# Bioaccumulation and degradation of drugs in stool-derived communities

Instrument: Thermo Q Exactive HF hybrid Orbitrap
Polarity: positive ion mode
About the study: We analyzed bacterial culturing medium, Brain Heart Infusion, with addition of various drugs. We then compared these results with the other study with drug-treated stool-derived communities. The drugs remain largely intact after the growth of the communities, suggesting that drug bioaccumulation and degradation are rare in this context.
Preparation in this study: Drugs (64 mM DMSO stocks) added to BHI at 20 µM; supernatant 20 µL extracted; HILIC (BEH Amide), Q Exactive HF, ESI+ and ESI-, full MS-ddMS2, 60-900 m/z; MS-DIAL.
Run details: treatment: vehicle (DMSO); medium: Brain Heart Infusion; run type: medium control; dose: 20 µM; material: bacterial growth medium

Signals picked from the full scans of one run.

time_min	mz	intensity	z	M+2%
0.89	233.1033	8.0e5	-	-
0.89	170.0813	1.8e6	1	-
0.89	539.2397	4.2e5	-	-
0.90	470.2614	1.3e6	1	-
0.90	524.1807	1.1e6	1	-
0.90	79.0352	6.0e5	-	-
0.90	469.2776	4.5e5	-	-
0.90	383.1016	3.2e5	-	-
0.91	243.1486	3.1e6	-	-
0.91	183.0952	3.0e6	-	-
0.91	131.0817	1.9e6	-	-
0.91	209.1650	1.4e6	-	-
0.91	274.1187	5.9e5	-	-
0.91	491.2594	5.2e5	-	-
0.91	375.0675	4.6e5	-	-
0.91	487.2589	3.4e5	-	-
0.91	467.2868	3.1e5	-	-
0.91	179.0452	3.1e5	-	-
0.91	114.0552	3.4e6	1	-
0.91	338.0800	3.4e6	1	-
0.91	249.1347	1.0e6	-	-
0.91	238.1188	9.6e5	-	-
0.91	379.1065	8.9e5	1	-
0.91	277.1186	6.0e5	-	-
0.91	333.9309	4.5e5	-	-
0.91	160.9646	3.4e5	-	-
0.91	249.1445	3.4e5	-	-
0.92	105.0702	7.5e5	-	-
0.92	539.1801	6.5e5	-	-
0.92	193.0879	4.1e5	-	-
0.92	153.0634	3.8e5	-	-
0.93	282.1198	1.8e6	-	-
0.93	538.1963	5.4e5	-	-
0.93	266.0517	4.4e5	-	-
0.93	216.0771	3.5e5	-	-
0.94	238.1339	1.4e6	-	-
0.94	210.1145	1.3e6	-	-
0.94	201.9911	1.2e6	-	-
0.94	215.0698	8.3e5	-	-
0.94	199.0871	6.0e5	-	-
0.94	168.0657	5.3e5	-	-
0.94	200.1395	4.5e5	-	-
0.94	209.1181	3.1e5	-	-
0.94	156.1020	3.1e5	-	-
0.95	204.0868	3.8e6	1	-
0.95	261.1270	3.8e6	1	24
0.95	342.0749	8.3e5	-	-
0.95	192.0879	6.4e5	-	-
0.95	175.1231	4.7e5	-	-
0.95	214.0739	3.4e5	-	-
0.95	232.1194	3.4e5	-	-
0.95	198.1320	3.1e5	-	-
0.96	283.1089	6.6e5	-	-
0.96	326.0437	6.1e5	-	-
0.96	516.1642	5.2e5	-	-
0.96	116.0709	3.3e6	1	-
0.96	315.0638	1.3e6	-	-
0.96	202.1075	8.1e5	-	-
0.96	164.0706	4.8e5	-	-
0.96	337.0960	4.6e5	-	-
0.97	204.1232	3.4e6	1	-
0.97	182.0813	2.5e6	-	-
0.97	226.0687	2.0e6	-	-
0.97	285.0169	8.1e5	-	-
0.97	249.1235	7.8e5	-	-
0.97	129.0660	7.7e5	-	-
0.97	515.1802	7.4e5	1	-
0.97	493.1481	5.2e5	-	-
0.97	313.1760	3.1e5	-	-
0.98	294.1184	2.8e6	1	-
0.98	158.1177	1.0e6	-	-
0.98	223.1442	6.3e5	-	-
0.98	258.0740	6.2e5	-	-
0.98	483.2427	5.8e5	-	-
0.98	162.0762	5.3e5	-	-
0.98	280.0381	4.6e5	-	-
0.98	200.1111	3.0e6	-	-
0.98	197.1286	2.5e6	-	-
0.98	280.1060	2.2e6	-	-
0.98	190.1075	2.1e6	1	-
0.98	505.2748	1.4e6	1	-
0.98	265.0006	8.8e5	-	-
0.98	60.5378	4.9e5	-	-
0.98	154.1591	4.8e5	-	-
0.98	273.0170	4.5e5	-	-
0.98	374.2287	3.5e5	-	-
0.98	537.2121	3.5e5	-	-
0.98	458.1225	3.2e5	-	-
0.99	85.0401	1.2e6	-	-
0.99	414.0960	1.0e6	1	-
0.99	151.0424	8.3e5	-	-
0.99	60.5369	7.6e5	-	-
0.99	163.0867	6.3e5	-	-
0.99	483.2932	6.2e5	-	-
0.99	265.1179	6.1e5	-	-
0.99	373.2448	5.4e5	-	-
0.99	485.2766	4.7e5	-	-
0.99	270.0950	4.2e5	-	-
0.99	287.2079	1.3e6	1	-
0.99	133.0319	7.7e5	-	-
